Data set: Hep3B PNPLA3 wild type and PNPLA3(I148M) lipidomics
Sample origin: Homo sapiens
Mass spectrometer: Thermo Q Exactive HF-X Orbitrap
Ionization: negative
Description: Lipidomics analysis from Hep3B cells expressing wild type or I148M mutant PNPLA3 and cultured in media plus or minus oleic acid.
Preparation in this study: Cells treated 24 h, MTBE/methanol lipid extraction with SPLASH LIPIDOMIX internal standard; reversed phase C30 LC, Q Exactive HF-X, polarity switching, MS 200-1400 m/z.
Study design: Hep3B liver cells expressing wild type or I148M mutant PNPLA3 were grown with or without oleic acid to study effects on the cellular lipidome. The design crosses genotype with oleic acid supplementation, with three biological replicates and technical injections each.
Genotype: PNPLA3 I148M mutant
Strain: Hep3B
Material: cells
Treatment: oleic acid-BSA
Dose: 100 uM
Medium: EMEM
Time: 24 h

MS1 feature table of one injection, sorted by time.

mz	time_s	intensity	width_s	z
816.5088	729	8.2e4	4	-
440.4188	729	7.7e4	24	-
846.5282	729	7.5e4	10	-
310.9308	729	6.8e4	18	-
239.0922	729	6.3e4	15	-
645.6894	729	6.2e4	4	-
946.5340	729	6.1e4	14	-
203.0597	729	6.1e4	23	-
933.5802	729	4.9e4	11	-
735.5196	730	2.7e5	8	1
862.5577	730	2.3e5	10	1
805.6659	730	8.8e4	7	-
482.4663	730	5.3e4	14	-
570.5101	731	1.8e5	6	1
763.6023	731	1.4e5	18	-
638.4978	731	1.0e5	6	-
742.6324	731	8.3e4	30	-
243.1600	731	5.8e4	9	-
596.5259	731	5.0e4	5	-
876.4991	731	4.6e4	8	-
964.4851	732	5.2e4	9	-
727.6004	732	4.5e4	11	-
770.5757	733	6.7e4	14	-
897.5023	733	6.6e4	17	-
930.6232	733	5.5e4	13	1
684.5576	733	4.5e4	9	-
219.8782	733	4.5e4	6	-
777.6335	734	2.2e5	56	-
903.5179	734	1.1e5	9	1
970.5019	734	7.2e4	12	-
232.9864	734	6.5e4	10	-
859.5896	734	5.0e4	14	-
880.5325	735	1.1e5	11	1
875.5666	735	1.0e5	11	-
407.1686	735	6.6e4	13	-
384.9354	735	5.2e4	8	-
426.4034	735	4.7e4	23	-
795.5888	735	4.6e4	13	-
825.6340	736	2.4e5	13	1
329.0325	737	1.2e5	15	-
212.9104	737	4.3e4	12	-
312.1721	737	4.0e4	11	-
249.9779	737	2.5e5	11	-
827.5797	737	2.4e5	9	-
299.9190	737	1.7e5	13	-
902.6051	737	1.2e5	6	1
271.0159	737	9.4e4	11	-
233.9302	737	6.5e4	24	-
232.9311	737	6.1e4	8	-
661.4818	737	5.5e4	11	-
877.6442	737	4.6e4	12	-
212.9788	738	2.7e5	60	-
226.9781	738	2.5e5	11	-
248.9725	738	2.1e5	40	-
300.0964	738	8.3e4	25	-
484.9998	738	7.9e4	25	-
226.9656	738	5.5e4	16	-
316.9478	738	4.4e4	13	-
698.5136	739	1.1e5	12	-
241.9960	739	7.2e4	24	-
860.5914	740	7.6e4	15	1
960.6625	740	6.6e4	8	-
910.5780	740	4.7e4	10	-
769.5735	741	1.1e5	14	-
690.5082	741	8.0e4	7	-
961.6670	741	7.6e4	6	-
864.5741	741	4.5e4	4	-
264.9343	741	4.5e4	11	-
923.5832	742	9.2e4	16	-
835.5775	742	4.5e4	4	-
812.5823	743	3.7e5	10	-
242.9432	743	1.9e5	30	-
911.5735	743	1.8e5	4	-
860.5431	743	7.5e4	4	-
598.4973	743	7.0e4	5	-
744.5959	743	4.3e4	5	-
724.5297	744	1.1e5	7	1
905.5589	744	9.3e4	4	-
762.5670	744	3.9e5	8	1
940.5508	744	1.3e5	3	-
801.6143	745	3.5e5	7	1
562.5197	745	2.6e5	6	-
769.5436	745	1.9e5	5	-
779.9649	746	2.2e5	4	-
1606.1273	747	2.8e5	5	1
795.5542	748	4.2e5	16	-
717.5289	748	2.0e5	8	-
302.8316	750	2.5e5	38	-
918.5545	751	3.8e5	6	-
201.4000	751	3.6e5	13	-
1527.1170	752	3.0e5	5	-
805.7441	753	2.9e5	6	-
1658.1553	756	3.3e5	14	-
875.5730	756	3.2e5	7	-
832.0278	757	4.1e5	10	-
207.9040	757	2.7e5	16	-
831.1641	758	4.1e5	15	3
838.6279	758	3.9e5	13	-
824.6499	758	3.9e5	10	-
1659.1587	758	3.8e5	10	-
